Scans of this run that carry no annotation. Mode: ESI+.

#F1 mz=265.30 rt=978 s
mass/charge Int.
105.069 100.00
143.085 85.06
128.060 84.13
119.084 83.54
157.099 82.91
131.085 82.03
105.066 78.42
173.094 71.58
135.077 70.61
145.099 70.07
169.098 67.38
133.097 66.65
159.115 65.97
159.077 65.62
187.109 65.19
131.080 63.96
171.078 59.33
129.068 56.98
121.060 56.54
161.092 54.93
171.114 54.59
199.108 53.47
109.062 52.44
93.069 51.51
91.052 51.46
155.083 51.22
107.083 50.49
171.118 48.97

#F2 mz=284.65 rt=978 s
mass/charge Int.
160.056 100.00
132.066 93.02
132.061 92.63
160.060 89.99
157.099 60.50
173.092 59.67
119.084 59.33
105.066 52.49
131.082 51.61
157.102 49.32
105.069 48.24
187.109 47.58
135.077 46.56
143.082 46.12
123.078 45.26
133.099 44.60
143.085 41.89
145.099 39.50
109.064 38.87
161.093 38.87
171.114 38.33
145.102 36.74
131.085 35.77
107.085 35.62
183.115 35.13
147.079 35.01
169.098 34.96
121.063 34.03

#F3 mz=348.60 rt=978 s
mass/charge Int.
187.109 100.00
175.110 94.24
173.092 84.28
105.068 81.93
159.115 81.10
135.077 80.96
185.094 80.32
175.073 74.61
161.093 74.12
119.082 74.07
199.110 73.63
201.090 72.41
227.104 68.21
241.116 66.94
215.104 66.21
241.123 65.28
123.080 64.55
143.085 64.11
183.113 64.11
131.084 63.18
199.106 63.18
107.085 62.84
189.090 62.65
157.099 62.21
147.077 61.72
121.063 61.13
175.076 60.84
195.116 59.81

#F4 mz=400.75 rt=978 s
mass/charge Int.
179.115 100.00
205.131 65.58
173.094 59.33
247.144 56.35
86.059 55.81
203.103 51.37
109.062 51.03
377.173 50.39
162.088 49.90
379.152 48.97
247.135 48.63
247.138 48.63
162.091 48.14
389.165 48.05
123.077 47.88
119.084 46.70
377.159 45.65
399.165 44.85
177.088 44.53
163.077 44.36
152.105 44.09
241.121 43.07
151.073 42.90
175.074 42.68
161.095 42.41
383.181 42.41
389.159 42.31
163.072 41.43

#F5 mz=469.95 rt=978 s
mass/charge Int.
86.060 100.00
455.212 94.82
435.178 93.02
86.057 89.06
179.115 84.33
455.201 76.56
454.222 70.70
435.169 66.55
465.172 65.72
437.189 65.62
443.165 64.60
449.218 61.28
445.198 61.08
445.145 58.54
435.163 57.86
445.192 56.30
437.180 56.10
455.227 56.01
433.159 55.52
459.202 55.52
447.155 55.32
463.158 54.30
433.171 53.81
463.200 53.56
445.171 53.47
443.174 52.98
447.197 52.98
453.193 52.88

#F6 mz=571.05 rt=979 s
mass/charge Int.
179.115 100.00
86.060 60.94
547.202 58.40
541.205 56.01
517.227 55.81
523.183 53.22
517.217 53.03
521.197 52.44
535.222 51.42
529.215 49.85
543.193 48.75
515.189 47.78
531.238 47.68
511.182 47.58
543.222 47.27
179.121 46.88
555.198 45.48
517.166 45.19
543.262 45.09
515.208 44.21
517.154 42.82
519.205 42.41
519.151 42.11
513.202 42.02
565.230 41.24
527.214 40.94
519.199 40.62
516.193 40.53

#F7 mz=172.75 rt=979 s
mass/charge Int.
146.022 100.00
103.998 27.00
148.019 26.49
79.004 19.12
68.024 19.09
91.053 18.86
105.068 16.77
110.047 13.70
115.052 13.40
110.044 13.37
77.037 10.63
128.060 10.26
119.084 9.43
105.996 9.34
55.053 7.83
141.069 7.13
67.054 6.93
135.042 6.70
129.071 6.56
117.067 6.46
129.068 6.36
107.048 6.27
77.035 5.89
142.078 5.48
107.045 5.26
81.000 5.21
81.003 5.11
143.082 4.78

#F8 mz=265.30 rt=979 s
mass/charge Int.
143.083 100.00
119.084 92.68
173.094 92.68
105.068 92.19
119.087 78.76
157.100 78.56
157.097 76.17
131.082 74.12
121.063 73.10
129.068 71.39
145.101 70.75
159.079 67.82
133.101 66.65
119.080 63.33
185.094 62.35
109.064 62.16
107.085 61.28
142.076 58.11
171.113 55.71
131.085 55.52
155.082 55.37
147.076 54.30
155.085 53.52
159.115 52.98
199.112 50.73
117.067 50.24
211.108 49.90
141.072 49.49

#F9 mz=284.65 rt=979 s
mass/charge Int.
132.066 100.00
160.058 81.69
173.096 55.57
157.099 53.86
105.069 52.73
145.099 51.32
145.102 50.98
119.084 46.88
171.114 46.61
123.080 46.29
131.085 45.56
187.109 43.43
159.081 43.07
143.085 42.16
135.077 41.33
143.088 38.99
109.059 38.94
161.094 38.40
107.083 38.04
128.059 37.99
135.082 37.74
199.110 37.74
147.079 37.06
133.097 36.06
109.065 35.64
159.113 34.96
145.063 34.81
129.066 34.45

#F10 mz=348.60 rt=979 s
mass/charge Int.
161.094 100.00
157.097 75.68
227.104 74.12
231.099 73.73
159.079 73.19
189.088 69.87
173.098 69.63
145.101 67.72
227.108 67.43
173.092 66.85
313.147 64.40
159.076 64.01
109.062 63.62
119.085 63.18
105.068 62.70
143.085 62.06
213.087 61.91
213.126 61.82
149.093 61.08
107.082 60.99
123.080 60.99
229.114 60.30
215.104 60.21
197.092 59.72
187.109 59.28
135.079 58.94
187.113 58.79
267.136 58.64

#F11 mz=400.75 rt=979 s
mass/charge Int.
179.115 100.00
205.133 65.28
247.142 57.42
247.138 51.51
162.091 48.90
189.088 43.70
375.139 41.92
161.094 40.14
379.163 39.89
379.168 39.40
227.106 38.77
383.156 37.38
373.175 36.82
247.149 36.55
189.085 36.06
152.105 35.38
391.184 34.52
373.159 34.45
199.108 34.28
157.099 33.23
205.127 33.06
355.152 32.74
389.154 32.42
231.103 31.86
109.061 31.76
86.059 30.96
123.078 30.83
162.096 30.81

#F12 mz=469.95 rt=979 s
mass/charge Int.
86.058 100.00
455.222 91.26
455.228 79.54
459.163 76.90
179.115 72.46
443.168 71.83
447.176 70.56
465.166 68.16
455.210 67.97
433.145 63.72
447.197 63.09
463.185 63.09
456.205 61.33
445.180 60.50
461.172 59.67
449.167 58.64
457.183 57.81
443.201 57.71
437.166 57.08
447.188 56.88
437.160 56.54
123.080 55.71
449.173 55.42
463.176 55.18
445.106 54.88
435.181 53.76
459.214 52.29
441.196 52.00

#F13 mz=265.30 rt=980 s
mass/charge Int.
131.084 100.00
105.068 87.30
105.069 87.30
147.079 74.95
129.068 73.58
119.084 72.71
143.082 67.24
145.101 67.04
161.094 66.65
157.099 65.77
119.088 64.06
143.087 63.92
135.079 63.43
173.094 60.25
187.109 59.42
157.104 58.59
155.083 58.01
185.092 54.00
171.114 51.71
107.083 51.37
171.118 50.24
159.077 49.39
142.076 48.41
145.104 47.49
91.053 46.78
171.076 46.61
117.067 46.31
199.110 46.04

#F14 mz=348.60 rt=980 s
mass/charge Int.
173.092 100.00
157.100 91.85
161.095 89.94
135.079 79.64
135.076 74.66
109.065 73.54
337.147 73.10
189.086 71.88
131.084 71.39
149.093 70.80
175.110 70.26
119.084 68.55
227.104 68.26
255.140 67.97
203.101 67.14
241.123 67.14
163.074 66.75
215.102 65.97
145.099 65.19
329.137 64.45
123.077 63.48
133.099 63.48
147.077 63.13
271.132 63.13
201.125 63.04
201.092 61.18
189.092 61.04
159.113 60.99

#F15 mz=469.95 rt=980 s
mass/charge Int.
179.115 100.00
86.060 97.36
179.119 83.15
86.058 73.88
455.228 72.22
445.195 72.12
443.195 65.97
433.171 64.31
455.243 63.33
423.187 62.94
455.207 62.11
441.199 61.72
455.216 60.94
441.223 60.35
445.231 58.98
438.161 58.30
437.180 57.81
435.166 57.42
449.173 57.32
437.204 57.03
433.191 55.47
435.187 55.27
463.185 55.08
457.153 54.00
149.093 53.52
461.190 52.73
463.167 52.73
109.061 52.64

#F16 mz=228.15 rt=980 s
mass/charge Int.
105.068 100.00
119.085 77.39
91.052 77.34
129.068 70.75
119.082 69.97
131.084 57.08
117.067 56.20
128.060 51.56
115.054 50.49
115.051 49.73
143.083 49.63
133.097 48.14
201.054 47.78
201.050 46.92
79.052 46.44
145.100 45.34
142.076 44.34
93.070 42.60
157.099 41.09
141.068 40.50
93.066 39.04
107.083 38.31
121.062 36.91
145.063 34.69
159.081 34.59
155.082 34.33
173.092 33.13
173.059 32.45

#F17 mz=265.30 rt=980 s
mass/charge Int.
157.097 100.00
159.079 96.00
119.083 90.92
105.066 89.26
129.068 88.13
143.082 78.47
173.092 73.10
142.076 71.68
145.100 70.75
131.082 69.38
105.070 65.28
156.092 63.04
187.105 62.26
171.111 61.67
109.064 61.52
171.116 60.45
161.095 60.16
169.100 59.62
129.065 59.18
147.079 59.08
155.082 59.08
121.063 58.50
133.099 56.35
128.059 56.10
215.106 55.66
199.111 55.22
187.111 54.83
171.078 54.79

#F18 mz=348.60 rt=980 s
mass/charge Int.
159.079 100.00
149.091 96.83
199.109 93.46
211.110 93.41
147.081 93.21
145.100 91.31
123.080 88.48
173.092 88.04
173.096 87.79
241.121 84.13
135.081 83.01
107.085 82.13
119.083 81.84
225.128 79.83
135.077 79.00
171.114 78.76
187.109 78.27
215.108 76.86
161.092 75.24
183.115 74.85
151.073 73.97
125.058 73.73
105.070 73.14
109.064 73.00
203.105 72.17
131.084 71.73
169.098 71.58
157.099 71.34

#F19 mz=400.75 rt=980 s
mass/charge Int.
179.115 100.00
389.156 49.95
205.131 46.92
145.099 40.43
109.062 38.89
162.093 37.74
147.079 36.99
157.099 35.06
86.059 34.57
377.156 33.81
391.178 33.30
385.165 32.03
151.074 31.49
375.166 31.32
377.164 31.32
391.167 31.08
151.071 30.88
173.091 30.66
377.189 30.44
381.161 30.44
375.144 30.35
375.179 29.79
373.164 29.30
247.144 29.22
399.179 29.20
187.107 29.15
152.103 28.91
205.125 28.76

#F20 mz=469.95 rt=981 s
mass/charge Int.
86.057 100.00
455.224 89.40
179.115 83.74
455.218 65.62
435.186 61.52
461.186 59.72
205.135 58.59
445.177 58.59
457.206 58.06
457.185 53.91
459.187 53.08
443.183 52.98
86.061 52.20
443.174 52.20
435.169 50.88
447.202 50.44
447.194 50.29
463.157 47.75
453.217 47.34
437.171 46.85
439.175 46.75
437.159 46.68
461.135 46.61
433.197 46.34
443.165 45.85
461.126 45.36
457.179 45.19
444.194 44.87

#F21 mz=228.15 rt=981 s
mass/charge Int.
105.068 100.00
91.053 80.91
119.083 78.42
201.056 67.48
117.068 62.99
93.070 61.28
129.068 60.45
115.052 58.94
128.060 56.49
131.084 55.91
107.085 54.00
143.085 52.00
109.062 51.22
93.067 50.98
145.099 50.24
143.082 50.05
142.077 47.90
133.099 47.78
79.054 47.49
145.102 46.78
161.093 42.85
121.063 41.65
159.115 39.77
173.055 39.77
55.053 39.38
173.063 39.28
79.051 38.11
77.037 38.06

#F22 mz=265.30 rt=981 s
mass/charge Int.
105.069 100.00
105.066 92.97
157.099 81.15
143.083 80.37
131.082 79.49
119.085 79.35
169.098 76.51
157.102 74.56
173.096 73.49
173.092 67.09
145.097 66.80
147.079 66.26
161.093 63.04
129.068 62.84
141.067 60.79
133.099 58.64
142.074 57.91
131.087 57.57
135.077 57.57
159.079 56.88
142.077 56.54
155.085 55.86
183.113 55.18
159.115 54.05
91.052 52.78
199.111 52.15
107.085 51.81
185.094 51.56

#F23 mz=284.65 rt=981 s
mass/charge Int.
132.064 100.00
160.062 79.74
160.058 79.00
175.108 55.03
160.054 53.17
173.096 53.17
161.093 50.73
119.083 48.95
145.099 45.95
131.084 45.39
107.083 42.53
119.088 39.67
241.119 39.48
171.113 38.21
133.101 37.96
159.083 37.77
173.092 37.01
145.095 36.55
157.100 35.82
171.116 35.55
163.086 34.81
143.083 34.59
105.069 33.96
109.064 33.81
159.077 33.69
133.063 33.40
147.079 33.30
114.053 33.01

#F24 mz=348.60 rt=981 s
mass/charge Int.
147.077 100.00
147.081 92.92
135.079 88.23
161.093 87.79
331.157 82.91
211.108 82.62
189.088 77.05
119.082 75.34
213.124 74.61
159.079 74.12
175.111 72.51
145.100 70.95
119.085 70.61
189.092 69.29
215.106 68.26
199.109 67.58
157.099 67.14
187.113 65.58
203.103 65.43
227.102 63.92
109.064 63.77
133.099 63.43
225.126 61.47
159.076 61.43
201.125 60.79
229.118 60.79
123.077 60.74
345.174 60.45

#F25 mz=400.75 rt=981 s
mass/charge Int.
179.113 100.00
179.117 90.19
162.091 63.04
162.087 59.91
247.142 54.49
205.129 53.71
373.164 53.22
205.135 48.54
247.146 48.17
135.079 48.07
125.059 47.02
149.095 46.22
162.095 44.43
391.172 43.87
375.141 40.33
161.095 39.92
119.085 39.67
247.153 39.06
109.065 38.96
373.170 38.87
86.059 38.67
173.092 38.57
203.105 38.57
389.159 38.57
255.138 38.53
121.062 38.48
377.159 38.01
149.059 37.92

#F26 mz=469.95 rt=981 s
mass/charge Int.
179.113 100.00
179.119 97.46
455.218 94.53
455.212 76.81
459.205 73.10
441.187 69.63
447.199 66.89
457.233 65.38
463.169 64.89
465.181 64.45
86.060 63.28
435.195 62.45
461.193 62.16
203.107 61.62
457.212 60.40
437.157 59.42
449.182 59.42
435.160 58.50
441.196 57.71
465.202 57.18
457.185 56.49
86.057 55.86
463.218 55.76
455.203 55.66
444.162 55.47
447.244 54.83
443.171 54.74
439.217 54.44

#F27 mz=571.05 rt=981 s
mass/charge Int.
179.115 100.00
517.217 72.07
533.227 66.80
86.060 58.84
543.140 54.10
515.195 51.66
561.218 51.46
559.185 50.24
559.214 49.15
535.200 48.95
551.186 47.92
523.179 47.44
179.119 47.22
517.189 47.02
531.222 46.83
557.214 46.31
531.202 45.61
519.218 45.51
559.201 45.21
545.246 44.80
557.228 44.19
515.150 43.99
531.180 43.99
533.194 43.60
532.212 43.38
517.204 43.09
545.197 43.09
521.171 42.77

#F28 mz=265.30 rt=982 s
mass/charge Int.
105.069 100.00
157.097 87.45
119.085 78.61
135.077 74.85
143.082 70.36
107.085 68.99
169.097 66.55
187.107 66.46
157.100 66.16
129.066 65.87
171.078 65.87
107.082 65.38
145.102 64.31
147.079 63.72
129.069 63.62
173.092 61.28
131.080 60.79
175.110 59.28
215.108 58.20
109.062 57.13
141.067 56.74
213.128 55.71
131.084 55.42
91.055 54.64
159.116 54.35
159.079 54.15
155.085 53.66
133.097 53.42

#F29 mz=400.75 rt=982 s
mass/charge Int.
247.142 100.00
179.115 95.21
179.119 92.53
179.112 70.80
379.163 64.21
123.080 63.13
205.127 60.16
387.179 60.16
173.092 60.11
162.087 59.91
211.107 59.03
205.133 58.89
179.123 57.86
377.159 57.71
373.175 57.08
162.095 56.74
377.153 55.91
152.105 55.52
391.170 55.13
109.064 54.30
375.171 53.86
387.171 53.86
330.179 53.76
147.077 53.08
247.151 52.78
135.079 52.29
393.160 52.29
283.134 51.81

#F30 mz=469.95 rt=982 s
mass/charge Int.
179.115 100.00
86.057 86.38
463.188 78.22
455.227 72.17
451.198 69.19
455.233 68.21
455.215 67.92
435.166 63.53
443.174 62.89
459.196 60.69
86.061 60.64
437.195 60.30
445.180 59.96
455.209 58.74
451.210 58.54
445.207 57.37
447.211 56.74
461.180 56.74
445.159 56.54
455.185 56.40
435.195 55.96
437.171 52.98
433.185 52.39
443.198 52.25
445.227 52.15
453.178 52.15
457.185 51.42
447.170 50.93

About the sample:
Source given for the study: Water
Method: in-house method, reversed-phase LC-HRMS
Material: drinking water passive sampler extract
Keywords: Network
